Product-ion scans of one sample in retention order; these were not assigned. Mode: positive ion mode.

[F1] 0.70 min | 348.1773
339.144 [279] / 330.208 [264] / 325.672 [249] / 244.132 [716] / 235.123 [259] / 227.099 [254] / 211.109 [229] / 201.126 [393] / 173.129 [269] / 147.079 [413] / 130.048 [229] / 129.102 [274] / 110.070 [1000] / 86.098 [602]

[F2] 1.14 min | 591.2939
591.292 [1000] / 582.288 [50] / 517.759 [57] / 474.248 [70] / 468.231 [33] / 425.218 [40] / 424.719 [65] / 333.147 [64] / 332.146 [355] / 244.128 [49] / 235.091 [33] / 223.155 [124] / 185.093 [62] / 110.070 [114]

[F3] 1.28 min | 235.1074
226.155 [119] / 211.072 [232] / 207.114 [901] / 190.119 [114] / 189.099 [194] / 185.108 [156] / 162.095 [147] / 132.070 [114] / 120.080 [1000] / 114.043 [194] / 110.071 [223] / 105.069 [119] / 103.052 [228] / 85.064 [152]

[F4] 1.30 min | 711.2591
711.257 [1000] / 613.283 [494] / 596.284 [196] / 595.277 [562] / 594.172 [173] / 478.185 [187] / 413.200 [544] / 345.180 [302] / 344.185 [404] / 321.151 [454] / 296.124 [362] / 229.117 [184] / 167.079 [277] / 139.087 [288]

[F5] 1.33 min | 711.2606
711.261 [1000] / 693.254 [353] / 614.274 [236] / 613.276 [469] / 595.271 [291] / 594.194 [214] / 478.204 [201] / 413.192 [327] / 344.184 [369] / 322.161 [252] / 321.156 [320] / 296.123 [388] / 167.083 [534] / 140.010 [207]

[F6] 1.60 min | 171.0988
171.098 [1000] / 150.010 [67] / 148.018 [67] / 136.037 [54] / 132.035 [100]

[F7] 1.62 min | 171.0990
171.098 [1000] / 152.106 [76] / 150.013 [83] / 149.946 [54] / 148.968 [73] / 148.018 [70] / 144.000 [108] / 80.992 [73]

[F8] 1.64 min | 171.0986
171.098 [1000] / 151.941 [64] / 150.014 [104] / 143.112 [55] / 130.095 [24] / 129.960 [42] / 125.985 [53] / 120.022 [57] / 90.899 [46]

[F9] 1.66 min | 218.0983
207.054 [284] / 196.023 [88] / 189.044 [236] / 173.079 [101] / 170.072 [414] / 161.065 [560] / 161.013 [119] / 143.000 [77] / 122.040 [602] / 114.042 [93] / 113.129 [81] / 113.035 [1000] / 97.065 [156] / 87.079 [170]

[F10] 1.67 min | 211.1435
211.146 [1000] / 207.050 [58] / 195.119 [58] / 193.073 [52] / 193.007 [64] / 176.987 [58] / 167.125 [76] / 156.151 [76] / 154.075 [95] / 133.105 [58] / 131.927 [64] / 115.102 [80] / 86.096 [187] / 84.961 [55]

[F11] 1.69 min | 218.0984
207.055 [224] / 195.061 [95] / 189.043 [132] / 179.024 [79] / 170.070 [568] / 161.064 [628] / 161.012 [95] / 153.022 [75] / 152.059 [81] / 143.053 [67] / 122.041 [896] / 113.036 [1000] / 104.030 [214] / 95.025 [100]

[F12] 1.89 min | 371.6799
355.058 [171] / 292.173 [332] / 288.111 [176] / 275.148 [322] / 261.164 [176] / 255.072 [221] / 247.152 [161] / 185.129 [518] / 176.072 [181] / 157.105 [357] / 144.079 [251] / 136.075 [1000] / 119.047 [221] / 91.059 [372]

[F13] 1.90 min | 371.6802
326.103 [112] / 320.183 [115] / 299.092 [115] / 293.686 [125] / 275.141 [220] / 252.146 [197] / 239.108 [271] / 186.095 [159] / 185.136 [142] / 141.110 [119] / 136.076 [1000] / 117.034 [112] / 84.046 [146] / 76.040 [163]

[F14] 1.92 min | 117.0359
117.035 [1000] / 103.015 [67] / 89.042 [689] / 76.029 [29] / 75.026 [278]

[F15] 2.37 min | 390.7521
341.254 [126] / 323.244 [128] / 245.131 [165] / 244.129 [1000] / 227.103 [92] / 211.143 [199] / 197.165 [90] / 183.149 [406] / 147.076 [374] / 130.049 [183] / 129.101 [237] / 110.070 [123] / 86.095 [219] / 84.080 [668]

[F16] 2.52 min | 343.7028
311.182 [102] / 230.157 [116] / 229.154 [1000] / 214.130 [371] / 197.103 [80] / 186.135 [149] / 183.149 [55] / 169.108 [222] / 156.094 [195] / 155.080 [75] / 142.097 [315] / 127.086 [107] / 120.080 [108] / 112.086 [127]

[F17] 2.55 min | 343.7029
311.182 [83] / 230.157 [121] / 229.154 [1000] / 214.130 [356] / 197.103 [84] / 186.134 [125] / 169.108 [184] / 157.107 [56] / 156.095 [191] / 155.082 [55] / 142.097 [311] / 127.086 [94] / 120.080 [119] / 112.086 [111]

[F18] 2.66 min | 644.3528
589.307 [146] / 588.303 [391] / 531.300 [214] / 530.296 [663] / 344.181 [572] / 245.129 [95] / 230.158 [98] / 229.154 [1000] / 227.101 [127] / 217.133 [129] / 199.108 [111] / 155.081 [200] / 127.087 [158] / 120.079 [99]

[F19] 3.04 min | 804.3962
576.284 [95] / 575.275 [494] / 473.277 [123] / 429.216 [245] / 428.214 [1000] / 331.160 [166] / 323.171 [106] / 230.121 [70] / 226.118 [108] / 217.130 [70] / 217.081 [97] / 216.097 [116] / 183.149 [102] / 120.079 [162]

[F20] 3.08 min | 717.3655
488.251 [319] / 474.244 [96] / 377.195 [73] / 342.184 [247] / 341.183 [1000] / 326.202 [66] / 252.137 [82] / 245.130 [129] / 244.128 [541] / 230.120 [73] / 202.129 [82] / 147.075 [128] / 130.057 [69] / 120.082 [153]

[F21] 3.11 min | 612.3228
612.322 [275] / 590.556 [68] / 508.383 [59] / 324.129 [118] / 287.148 [114] / 259.154 [138] / 255.108 [62] / 244.132 [62] / 229.153 [72] / 183.099 [69] / 163.078 [104] / 162.076 [1000] / 144.065 [89] / 97.026 [108]

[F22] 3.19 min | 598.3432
598.341 [148] / 324.131 [37] / 275.223 [92] / 257.213 [67] / 229.154 [34] / 163.078 [105] / 162.076 [1000] / 144.065 [31] / 126.053 [36] / 84.045 [32]

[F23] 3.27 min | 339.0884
321.132 [218] / 320.129 [319] / 274.148 [218] / 274.115 [218] / 260.097 [129] / 225.044 [1000] / 208.038 [210] / 207.033 [625] / 199.105 [339] / 189.018 [278] / 171.062 [129] / 170.996 [149] / 163.004 [161] / 103.048 [129]

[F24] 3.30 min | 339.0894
339.085 [161] / 337.111 [401] / 332.652 [106] / 320.124 [177] / 317.099 [134] / 292.063 [118] / 274.126 [161] / 243.056 [106] / 225.041 [1000] / 207.031 [667] / 199.105 [149] / 189.023 [106] / 188.037 [112] / 154.124 [106]

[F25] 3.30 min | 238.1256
238.126 [1000] / 223.103 [92] / 222.061 [89] / 220.113 [142] / 217.080 [64] / 215.018 [74] / 213.977 [110] / 208.073 [64] / 207.032 [85] / 206.077 [71] / 197.120 [149] / 146.060 [99] / 109.074 [74] / 100.021 [121]

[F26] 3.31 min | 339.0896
337.203 [149] / 337.093 [315] / 320.124 [266] / 296.130 [174] / 295.091 [195] / 275.023 [166] / 238.150 [137] / 225.042 [1000] / 207.032 [626] / 189.027 [361] / 155.083 [137] / 155.028 [137] / 116.071 [158] / 105.073 [133]

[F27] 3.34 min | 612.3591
612.362 [291] / 399.200 [34] / 324.130 [92] / 289.237 [108] / 271.225 [61] / 229.152 [60] / 197.189 [46] / 163.078 [42] / 162.076 [1000] / 144.066 [81] / 127.046 [37] / 101.066 [35] / 95.086 [31]

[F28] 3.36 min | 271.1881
271.190 [1000] / 256.260 [214] / 255.160 [661] / 239.070 [144] / 225.041 [205] / 196.140 [321] / 195.133 [186] / 193.165 [158] / 189.025 [158] / 166.924 [163] / 149.129 [144] / 139.075 [354] / 137.094 [274] / 128.074 [158]

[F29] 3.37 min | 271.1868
271.190 [1000] / 269.133 [187] / 256.259 [284] / 255.155 [787] / 255.120 [206] / 230.786 [252] / 230.248 [239] / 225.043 [290] / 207.029 [245] / 195.136 [690] / 189.016 [161] / 135.089 [187] / 108.089 [168] / 106.085 [206]

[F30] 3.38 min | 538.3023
538.298 [312] / 396.230 [201] / 395.229 [1000] / 307.139 [107] / 296.171 [72] / 279.145 [66] / 239.156 [155] / 215.136 [68] / 183.093 [90] / 181.097 [118] / 170.084 [108] / 169.075 [804] / 156.079 [72] / 128.072 [72]

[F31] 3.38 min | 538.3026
538.302 [373] / 396.233 [271] / 395.228 [1000] / 324.167 [78] / 296.177 [51] / 267.147 [47] / 239.151 [74] / 215.136 [55] / 196.098 [44] / 183.090 [59] / 181.095 [171] / 170.079 [120] / 169.074 [523] / 154.061 [45]

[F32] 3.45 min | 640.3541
538.286 [78] / 464.736 [72] / 341.193 [72] / 281.100 [72] / 207.039 [70] / 163.081 [123] / 162.075 [1000] / 144.063 [80] / 140.068 [72] / 138.056 [82] / 127.037 [98] / 126.054 [100] / 99.995 [76] / 98.059 [86]

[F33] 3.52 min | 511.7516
511.752 [62] / 501.247 [171] / 500.746 [681] / 500.243 [1000] / 491.249 [93] / 481.087 [189] / 413.063 [73] / 237.027 [135] / 215.177 [95] / 185.013 [118] / 175.150 [107] / 149.135 [70] / 139.108 [62] / 107.087 [62]

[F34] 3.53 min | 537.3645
532.967 [60] / 500.247 [101] / 327.211 [259] / 326.207 [1000] / 310.218 [93] / 309.217 [384] / 230.157 [89] / 212.142 [140] / 211.143 [616] / 183.147 [464] / 133.065 [67] / 116.067 [80] / 114.088 [58] / 86.096 [125]

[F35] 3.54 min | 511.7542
501.256 [87] / 500.752 [466] / 500.242 [1000] / 491.244 [111] / 481.087 [252] / 436.699 [87] / 425.102 [96] / 335.026 [132] / 280.067 [94] / 255.057 [91] / 219.020 [202] / 203.182 [87] / 203.023 [99] / 189.005 [161]

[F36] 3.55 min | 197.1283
197.126 [1000] / 169.139 [71] / 154.069 [95] / 149.021 [71] / 139.123 [82] / 132.955 [71] / 125.002 [109] / 122.028 [78] / 105.071 [78] / 99.061 [88] / 98.054 [68] / 90.948 [75] / 86.060 [92] / 83.085 [105]

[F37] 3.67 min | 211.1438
211.141 [1000] / 183.150 [122] / 176.984 [77] / 168.955 [75] / 167.139 [72] / 157.089 [86] / 152.062 [75] / 149.133 [91] / 138.068 [91] / 115.958 [72] / 113.032 [91] / 102.968 [113] / 86.095 [75] / 80.946 [75]

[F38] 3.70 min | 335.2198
335.223 [1000] / 333.217 [171] / 331.119 [171] / 268.096 [132] / 248.009 [124] / 225.043 [256] / 223.007 [162] / 208.893 [111] / 207.032 [355] / 197.105 [141] / 184.000 [132] / 127.112 [111] / 110.098 [120] / 105.069 [107]

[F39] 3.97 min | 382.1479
382.147 [688] / 340.094 [104] / 339.093 [160] / 335.146 [606] / 332.125 [98] / 314.162 [70] / 237.118 [77] / 225.046 [373] / 213.037 [1000] / 213.000 [90] / 207.034 [324] / 200.025 [75] / 189.021 [121] / 123.114 [72]

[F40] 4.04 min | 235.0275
225.043 [1000] / 210.978 [99] / 208.039 [99] / 207.033 [881] / 193.008 [114] / 187.072 [163] / 181.016 [178] / 176.093 [124] / 166.093 [114] / 151.980 [104] / 135.057 [114] / 101.984 [89] / 92.056 [139] / 83.020 [114]

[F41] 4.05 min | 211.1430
211.146 [1000] / 209.121 [80] / 206.041 [68] / 195.126 [101] / 158.028 [65] / 149.023 [92] / 138.126 [65] / 119.048 [71] / 115.060 [74] / 114.092 [59] / 95.087 [101] / 92.906 [101] / 86.096 [133] / 80.948 [77]

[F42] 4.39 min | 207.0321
207.033 [1000] / 202.977 [338] / 197.963 [423] / 185.095 [324] / 184.002 [310] / 165.989 [437] / 161.081 [451] / 161.015 [324] / 143.993 [296] / 137.059 [408] / 131.062 [282] / 97.074 [268] / 91.978 [296] / 91.051 [507]

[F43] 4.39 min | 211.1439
211.145 [1000] / 187.968 [67] / 186.961 [37] / 184.997 [57] / 183.147 [55] / 175.108 [60] / 170.051 [62] / 165.957 [67] / 158.956 [52] / 156.155 [62] / 138.130 [117] / 131.931 [57] / 114.086 [50] / 86.095 [137]

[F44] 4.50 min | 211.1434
211.146 [1000] / 195.114 [59] / 183.158 [72] / 183.134 [75] / 179.065 [95] / 179.003 [59] / 177.023 [123] / 144.047 [64] / 143.996 [134] / 105.069 [56] / 90.906 [84] / 86.096 [176] / 86.081 [106] / 83.015 [70]

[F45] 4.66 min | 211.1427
211.141 [1000] / 184.117 [97] / 182.046 [101] / 175.024 [115] / 168.131 [69] / 167.119 [90] / 158.990 [101] / 155.076 [101] / 154.073 [94] / 138.988 [87] / 133.971 [56] / 124.100 [76] / 114.091 [108] / 84.961 [90]

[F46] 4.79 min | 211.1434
211.146 [1000] / 197.130 [82] / 183.148 [127] / 174.952 [79] / 159.078 [99] / 154.073 [70] / 149.942 [65] / 138.132 [107] / 128.076 [59] / 114.125 [76] / 86.097 [118] / 83.014 [85] / 80.952 [68] / 74.931 [56]

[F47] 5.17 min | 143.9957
135.016 [55] / 122.019 [104] / 121.966 [87] / 120.042 [130] / 115.966 [53] / 111.038 [190] / 102.033 [209] / 100.033 [217] / 97.098 [56] / 97.026 [633] / 95.095 [73] / 88.023 [1000] / 84.960 [185] / 79.017 [399]

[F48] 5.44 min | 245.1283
245.130 [1000] / 243.041 [99] / 223.025 [91] / 216.967 [78] / 202.215 [81] / 201.047 [89] / 194.910 [81] / 180.028 [89] / 172.076 [86] / 154.075 [126] / 144.000 [83] / 120.084 [202] / 103.068 [81] / 98.060 [242]

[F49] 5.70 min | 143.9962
121.968 [94] / 111.040 [99] / 102.032 [55] / 100.031 [244] / 99.869 [44] / 97.028 [329] / 90.018 [80] / 88.023 [1000] / 84.960 [71] / 79.018 [232]

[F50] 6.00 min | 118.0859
118.085 [1000] / 90.041 [86]

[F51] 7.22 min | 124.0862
124.085 [1000] / 107.030 [45] / 98.023 [57] / 83.063 [47]

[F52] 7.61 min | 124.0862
124.087 [1000] / 107.048 [58]

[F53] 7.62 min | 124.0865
124.085 [1000] / 83.056 [43]

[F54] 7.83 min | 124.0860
124.086 [1000] / 83.061 [29]

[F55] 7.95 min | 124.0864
124.084 [1000] / 107.058 [102] / 83.060 [54] / 82.945 [36] / 82.051 [82] / 80.977 [62] / 79.055 [76]

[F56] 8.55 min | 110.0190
96.010 [700] / 77.997 [1000]

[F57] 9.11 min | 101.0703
101.070 [1000] / 100.110 [144] / 100.076 [162]

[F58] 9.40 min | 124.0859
124.087 [1000] / 91.054 [40]

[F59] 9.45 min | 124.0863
124.086 [1000] / 107.061 [74]

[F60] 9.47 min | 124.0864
124.086 [1000] / 83.060 [102]

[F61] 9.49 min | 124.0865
124.086 [1000] / 123.092 [131]

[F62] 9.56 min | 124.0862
124.086 [1000] / 84.043 [30]

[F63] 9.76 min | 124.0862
124.087 [1000] / 107.060 [36]

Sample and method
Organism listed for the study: Homo sapiens
Mass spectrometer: maXis
Medium: tryptic soy broth
Material: culture supernatant
Method: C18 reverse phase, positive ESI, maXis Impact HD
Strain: Peptostreptococcus sp. CC14N
Extract: SPE, 100% methanol elution
Setting: anaerobic
Data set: HMP cultures full set
